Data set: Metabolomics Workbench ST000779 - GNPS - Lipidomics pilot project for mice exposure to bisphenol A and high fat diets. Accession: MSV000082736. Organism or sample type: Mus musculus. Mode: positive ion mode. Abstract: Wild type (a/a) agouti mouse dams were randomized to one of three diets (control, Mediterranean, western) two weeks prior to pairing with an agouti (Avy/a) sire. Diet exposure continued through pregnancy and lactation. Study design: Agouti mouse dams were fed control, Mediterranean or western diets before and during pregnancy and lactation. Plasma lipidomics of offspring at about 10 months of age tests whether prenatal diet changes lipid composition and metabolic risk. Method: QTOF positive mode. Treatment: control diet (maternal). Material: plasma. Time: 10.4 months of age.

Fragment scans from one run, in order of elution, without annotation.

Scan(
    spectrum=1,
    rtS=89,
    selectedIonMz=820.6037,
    ms2={184.0738: 18, 499.3614: 2, 528.3474: 4, 546.3561: 100, 547.3626: 5, 551.3206: 2, 551.3534: 14, 599.4434: 11, 633.1779: 3, 635.3815: 7, 693.2345: 3, 693.4769: 43, 740.3783: 13, 803.5725: 2, 820.6005: 92}
)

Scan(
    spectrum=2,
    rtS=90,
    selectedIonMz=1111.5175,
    ms2={496.3409: 1, 518.3231: 1, 519.3254: 1, 520.3354: 2, 542.3202: 1, 592.3383: 1, 616.1771: 7, 799.2446: 1, 991.6709: 6, 1015.5139: 2, 1015.6727: 33, 1107.9978: 1, 1111.5121: 100}
)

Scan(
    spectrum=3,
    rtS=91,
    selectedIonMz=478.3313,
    ms2={163.0155: 2, 165.0903: 5, 209.1159: 4, 247.2071: 9, 291.2339: 10, 315.1811: 49, 335.2619: 3, 337.2746: 16, 400.3435: 20, 441.3214: 100, 458.3493: 65, 460.2816: 4}
)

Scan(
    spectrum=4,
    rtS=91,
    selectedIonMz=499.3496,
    ms2={59.0625: 5, 163.0161: 1, 165.0902: 1, 184.0734: 21, 185.0771: 10, 186.0787: 17, 187.0816: 5, 209.1152: 1, 247.2064: 2, 263.2390: 1, 271.1563: 1, 291.2345: 2, 315.1834: 21, 335.2548: 1, 337.2756: 17, 400.3425: 12, 400.3719: 1, 419.2579: 2, 441.3223: 51, 458.3495: 40, 460.2915: 4, 478.2945: 15, 478.3260: 34, 478.3922: 1, 481.3385: 5, 497.7719: 1, 499.3510: 100}
)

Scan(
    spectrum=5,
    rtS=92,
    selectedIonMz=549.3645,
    ms2={184.0728: 21, 185.0767: 5, 186.0796: 3, 337.2786: 2, 461.2554: 2, 475.2228: 17, 478.2635: 7, 502.3330: 12, 518.3260: 3, 520.3408: 100, 531.3555: 4, 534.2956: 71, 534.3560: 4, 549.3624: 70}
)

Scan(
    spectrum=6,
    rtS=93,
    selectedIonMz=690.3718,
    ms2={184.0734: 10, 478.3300: 5, 496.3410: 100, 503.3047: 4, 533.2648: 3, 592.3367: 5, 688.5230: 23, 690.3698: 18}
)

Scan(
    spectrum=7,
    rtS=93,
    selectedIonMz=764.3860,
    ms2={184.0737: 19, 478.3298: 8, 496.3418: 100, 570.3565: 38, 688.5233: 8, 690.3712: 10, 690.5276: 3, 764.3802: 5}
)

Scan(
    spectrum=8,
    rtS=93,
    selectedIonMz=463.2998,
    ms2={147.0814: 2, 165.0912: 8, 177.1101: 2, 209.1170: 7, 247.2037: 3, 271.1543: 70, 291.2328: 5, 397.2966: 74, 414.2871: 2, 414.3232: 28, 463.3024: 100}
)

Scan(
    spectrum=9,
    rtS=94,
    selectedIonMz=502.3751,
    ms2={125.0001: 3, 165.0907: 3, 166.0628: 6, 184.0739: 100, 247.2051: 2, 258.1135: 2, 291.2331: 4, 313.2749: 15, 359.2080: 9, 419.2596: 3, 443.2742: 5, 478.3306: 14, 485.3488: 27, 496.3416: 8, 502.3738: 55}
)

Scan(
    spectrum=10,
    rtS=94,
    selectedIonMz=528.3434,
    ms2={104.1091: 2, 184.0730: 10, 247.2046: 3, 291.2326: 7, 313.2739: 4, 339.2931: 2, 359.2111: 12, 387.2903: 100, 399.2514: 2, 419.2570: 2, 443.2766: 11, 478.3293: 8, 485.3466: 36, 496.3442: 5, 502.3720: 63}
)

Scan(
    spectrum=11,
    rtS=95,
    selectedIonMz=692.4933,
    ms2={184.0731: 6, 459.2798: 20, 480.3374: 2, 496.3419: 7, 497.3443: 20, 498.3464: 55, 546.3516: 5, 589.1815: 2, 627.4704: 4, 644.3260: 5, 644.4951: 100, 675.4694: 4, 692.4958: 26}
)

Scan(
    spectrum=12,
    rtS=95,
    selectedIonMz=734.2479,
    ms2={184.0733: 8, 437.2051: 2, 459.2796: 13, 479.3376: 2, 480.3332: 7, 496.3427: 13, 497.3431: 48, 498.3466: 100, 589.1772: 6, 616.1810: 39, 632.1690: 4, 632.1920: 2, 644.3221: 3, 644.4952: 61, 674.1774: 3, 674.2358: 12, 675.4737: 9, 692.2312: 3, 692.2739: 5, 692.3804: 20, 692.4953: 50}
)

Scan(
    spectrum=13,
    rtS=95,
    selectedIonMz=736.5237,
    ms2={184.0742: 4, 261.2196: 2, 305.2487: 2, 437.1967: 2, 459.2753: 5, 480.3360: 3, 496.3431: 10, 497.3410: 21, 498.3480: 44, 518.2886: 3, 518.3169: 2, 546.3644: 2, 548.3430: 2, 616.1771: 73, 617.1749: 3, 632.1760: 2, 644.3266: 2, 644.4965: 30, 674.2001: 4, 674.2228: 8, 674.2484: 3, 675.4654: 2, 676.2434: 3, 692.2679: 5, 692.3644: 5, 692.3942: 2, 692.4969: 30, 692.5545: 2, 719.4930: 9, 734.2545: 7, 734.3137: 2, 734.3361: 2, 734.4277: 5, 734.5138: 5, 734.5527: 13, 736.5231: 100}
)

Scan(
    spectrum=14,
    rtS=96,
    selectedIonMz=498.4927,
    ms2={86.0985: 5, 104.1088: 26, 105.1119: 11, 106.1133: 3, 125.0007: 3, 166.0625: 2, 184.0745: 100, 185.0773: 48, 186.0787: 38, 313.2765: 2, 314.2800: 3, 315.2819: 7, 421.2645: 4, 478.3324: 3, 480.3374: 67, 496.7782: 8}
)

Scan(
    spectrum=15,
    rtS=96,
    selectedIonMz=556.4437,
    ms2={89.0613: 4, 133.0869: 5, 177.1124: 7, 184.0746: 88, 327.2029: 2, 371.2293: 41, 497.3476: 3, 498.3480: 20, 504.3468: 3, 522.3564: 13, 539.4162: 7, 556.4438: 100}
)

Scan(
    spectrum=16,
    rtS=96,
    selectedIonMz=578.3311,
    ms2={184.0742: 53, 552.3452: 16, 570.3587: 100, 578.3339: 7}
)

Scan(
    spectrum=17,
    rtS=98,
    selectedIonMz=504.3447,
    ms2={81.0730: 1, 86.1112: 2, 163.0148: 4, 166.0627: 1, 172.9854: 2, 184.0713: 9, 184.0810: 5, 193.1197: 5, 302.0312: 10, 346.0185: 8, 346.2437: 15, 346.2779: 19, 363.2925: 34, 443.8869: 7, 445.2535: 2, 445.2907: 7, 486.2973: 7, 494.3244: 15, 504.3505: 100}
)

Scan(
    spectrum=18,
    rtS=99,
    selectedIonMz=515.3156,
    ms2={104.1084: 16, 162.9483: 4, 177.1129: 3, 184.0747: 3, 240.0990: 3, 313.2760: 8, 316.9525: 2, 327.2029: 46, 419.1871: 4, 431.1868: 4, 449.2010: 4, 475.2164: 3, 478.2611: 4, 478.3300: 29, 495.3920: 11, 504.3503: 10, 512.4182: 100, 515.3148: 26}
)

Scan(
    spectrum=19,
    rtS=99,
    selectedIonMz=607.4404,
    ms2={86.0987: 4, 515.3140: 18, 536.3678: 2, 599.4391: 100, 607.4464: 30}
)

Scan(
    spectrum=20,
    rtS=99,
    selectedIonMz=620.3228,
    ms2={104.1079: 3, 162.9480: 1, 184.0733: 1, 236.9840: 1, 240.1025: 1, 282.0482: 1, 296.0526: 1, 300.0586: 1, 321.2137: 2, 339.2256: 2, 426.3654: 2, 441.2399: 1, 445.2022: 4, 457.2027: 3, 475.2144: 3, 485.7758: 1, 496.3368: 1, 501.2311: 4, 504.2762: 7, 515.3124: 24, 515.8145: 1, 517.1870: 1, 560.3067: 11, 599.4394: 17, 607.3240: 2, 607.3932: 1, 607.4407: 14, 618.3489: 1, 618.3607: 1, 620.3247: 100}
)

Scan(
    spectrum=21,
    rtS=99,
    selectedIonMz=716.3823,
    ms2={184.0741: 26, 504.3463: 3, 515.3140: 7, 522.3577: 100, 620.3294: 12, 716.3889: 20}
)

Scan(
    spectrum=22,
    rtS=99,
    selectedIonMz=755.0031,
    ms2={184.0740: 28, 459.2524: 3, 478.3324: 3, 496.3405: 12, 504.3514: 4, 515.3148: 11, 518.3263: 10, 522.3565: 100, 620.3226: 2, 716.3885: 12}
)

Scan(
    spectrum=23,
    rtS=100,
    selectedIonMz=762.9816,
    ms2={104.1081: 16, 184.0742: 4, 459.2496: 4, 475.2169: 3, 478.2617: 3, 478.3330: 15, 485.7794: 8, 494.7896: 3, 496.3406: 14, 510.3478: 3, 515.3143: 100, 515.8137: 5, 518.3249: 12, 522.3587: 26, 534.2999: 3, 555.1848: 2, 620.3183: 2, 658.2820: 3, 716.3948: 5, 732.3037: 3, 754.9905: 10, 762.9826: 86}
)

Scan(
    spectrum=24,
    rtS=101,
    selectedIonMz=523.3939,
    ms2={86.0983: 3, 104.1084: 10, 105.1115: 3, 125.0007: 2, 184.0742: 100, 185.0771: 35, 313.2752: 2, 340.2956: 3, 459.2501: 12, 505.3505: 32, 518.3247: 12, 521.7095: 5}
)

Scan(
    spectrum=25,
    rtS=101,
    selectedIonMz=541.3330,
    ms2={184.0746: 100, 185.0773: 30, 339.2917: 2, 340.2950: 4, 505.3507: 18, 523.3591: 73}
)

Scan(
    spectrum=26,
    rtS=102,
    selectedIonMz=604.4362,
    ms2={104.1088: 3, 184.0746: 11, 305.2499: 4, 445.1983: 2, 478.3333: 10, 488.3093: 2, 496.3398: 100, 501.2358: 9, 504.2763: 3, 543.3930: 8, 546.3521: 24, 554.3932: 2, 554.4156: 3, 560.3112: 43, 560.4171: 11, 587.4141: 9, 604.4403: 24}
)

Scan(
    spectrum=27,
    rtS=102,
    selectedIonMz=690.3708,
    ms2={184.0739: 8, 478.3306: 6, 496.3417: 100, 625.4568: 14, 690.3707: 16}
)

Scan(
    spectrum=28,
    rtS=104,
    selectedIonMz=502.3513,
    ms2={166.0612: 3, 184.0741: 100, 313.2735: 10, 419.2595: 3, 478.3278: 24, 496.3418: 50, 502.3542: 4}
)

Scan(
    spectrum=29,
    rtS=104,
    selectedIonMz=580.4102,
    ms2={104.1075: 2, 184.0736: 16, 504.3459: 6, 522.3565: 100, 572.3736: 15, 580.4111: 9}
)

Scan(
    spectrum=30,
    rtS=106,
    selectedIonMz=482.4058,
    ms2={151.0993: 2, 155.0102: 2, 177.1133: 7, 195.0389: 4, 195.1238: 4, 239.1494: 100, 283.1755: 5, 341.2971: 5, 371.0542: 6, 407.2735: 2, 407.3368: 51, 424.3651: 64, 465.3789: 19, 482.4030: 18}
)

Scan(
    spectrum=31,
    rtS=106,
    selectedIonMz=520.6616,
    ms2={60.0821: 3, 86.0962: 3, 104.1077: 7, 125.0021: 4, 177.1102: 6, 184.0730: 100, 195.1299: 3, 239.1123: 2, 239.1496: 74, 283.1771: 9, 337.2759: 3, 339.2923: 6, 340.2877: 5, 341.2915: 13, 371.0517: 4, 407.3377: 77, 424.2879: 2, 424.3648: 82, 461.2577: 6, 465.3793: 31, 477.2345: 2, 482.3188: 10, 482.4041: 40, 502.3301: 12, 518.6969: 2}
)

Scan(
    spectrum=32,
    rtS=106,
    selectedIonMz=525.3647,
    ms2={104.1075: 3, 124.9999: 2, 166.0634: 3, 184.0738: 70, 185.0762: 6, 186.0780: 6, 187.0803: 2, 258.1117: 2, 339.2909: 8, 445.2737: 3, 504.3466: 12, 507.3569: 6, 522.3560: 9, 525.3660: 100}
)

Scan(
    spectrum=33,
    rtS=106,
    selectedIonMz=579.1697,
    ms2={184.0728: 16, 185.0767: 7, 186.0788: 8, 339.2914: 3, 504.3502: 5, 507.3520: 12, 522.3584: 5, 525.3657: 100, 549.1536: 5, 579.1658: 12}
)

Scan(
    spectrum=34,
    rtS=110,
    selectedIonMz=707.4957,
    ms2={184.0738: 20, 427.0137: 3, 445.0251: 5, 530.3645: 3, 540.3665: 2, 548.3739: 59, 707.4958: 100}
)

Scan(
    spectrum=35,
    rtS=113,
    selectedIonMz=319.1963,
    ms2={56.9668: 1, 71.9537: 1, 105.0064: 1, 110.9753: 1, 151.0093: 1, 151.0947: 1, 153.0228: 1, 199.0622: 1, 217.0184: 16, 221.0835: 1, 239.0971: 2, 319.1959: 100}
)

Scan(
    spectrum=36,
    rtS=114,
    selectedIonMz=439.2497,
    ms2={263.1277: 2, 319.1960: 100, 337.2062: 55, 338.2105: 2, 351.2199: 3, 377.2372: 2, 379.2194: 6, 379.2469: 5, 439.2492: 12}
)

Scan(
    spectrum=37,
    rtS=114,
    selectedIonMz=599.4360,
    ms2={184.0728: 2, 319.1946: 53, 327.2911: 7, 337.2069: 20, 473.2639: 65, 480.3441: 4, 503.2725: 5, 532.3393: 100, 562.3422: 13, 599.4388: 35}
)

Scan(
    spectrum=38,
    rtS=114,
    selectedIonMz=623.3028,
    ms2={184.0733: 10, 319.1535: 3, 319.1961: 74, 327.2900: 6, 337.2061: 52, 343.1934: 7, 429.2380: 2, 473.2331: 2, 473.2657: 62, 502.3293: 4, 503.2709: 4, 532.3367: 100, 562.3125: 6, 562.3487: 10, 599.2829: 5, 599.4335: 64, 623.3000: 17}
)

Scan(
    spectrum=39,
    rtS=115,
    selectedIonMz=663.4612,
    ms2={184.0743: 4, 185.0740: 1, 319.1963: 15, 327.2886: 1, 337.2067: 8, 343.1987: 2, 351.2205: 1, 379.2509: 1, 473.2666: 11, 480.3317: 2, 492.3639: 1, 504.3493: 1, 532.3377: 20, 539.1955: 1, 539.3397: 1, 562.3185: 1, 562.3591: 1, 599.3976: 3, 599.4395: 12, 605.4496: 1, 623.3000: 9, 623.3394: 1, 623.3756: 2, 623.4180: 15, 623.4806: 1, 661.3597: 1, 663.4675: 100}
)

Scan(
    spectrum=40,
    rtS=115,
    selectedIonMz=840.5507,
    ms2={557.1635: 6, 616.1780: 100, 810.2075: 40, 840.5439: 25}
)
